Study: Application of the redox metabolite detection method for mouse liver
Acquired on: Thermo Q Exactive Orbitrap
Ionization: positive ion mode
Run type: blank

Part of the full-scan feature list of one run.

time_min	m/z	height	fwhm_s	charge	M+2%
2.48	710.627	3.7e4	202	-	-
2.48	285.200	3.5e4	89	-	-
2.48	261.121	3.3e4	9	-	-
2.48	240.180	3.0e4	17	-	-
2.50	128.953	5.5e5	71	-	-
2.50	211.180	1.3e5	83	1	-
2.53	74.096	6.5e6	17	-	-
2.53	202.922	3.2e4	18	-	-
2.53	118.068	2.9e4	116	-	-
2.58	74.060	2.7e4	106	-	-
2.58	304.899	2.7e4	38	-	-
2.58	336.105	2.7e4	48	-	-
2.66	191.128	2.7e4	24	-	-
2.68	865.802	3.3e4	155	-	-
2.68	139.075	3.2e4	36	-	-
2.73	74.096	5.5e6	6	-	-
2.76	490.401	2.7e4	53	-	-
2.78	277.179	3.0e4	26	-	-
2.81	74.096	5.7e6	15	-	-
2.83	626.534	3.0e4	60	-	-
2.86	616.477	2.8e4	36	-	-
2.86	405.300	2.7e4	15	-	-
2.88	934.875	3.2e4	24	-	-
2.91	344.892	3.1e4	38	-	-
2.93	293.195	3.1e4	12	-	-
2.93	839.786	3.0e4	78	-	-
2.93	483.408	2.9e4	18	-	-
2.93	477.398	2.8e4	86	-	-
2.93	439.382	2.8e4	32	-	-
2.96	319.284	3.2e4	109	-	-
2.98	411.179	3.4e4	116	-	-
2.98	369.351	3.3e4	130	-	-
2.98	404.309	2.7e4	12	-	-
3.01	185.201	3.1e4	60	-	-
3.03	74.096	5.7e6	18	-	-
3.03	135.102	5.6e5	97	-	-
3.03	188.129	3.3e4	74	-	-
3.03	317.149	3.1e4	62	-	-
3.03	220.199	2.8e4	69	-	-
3.03	600.467	2.8e4	69	-	-
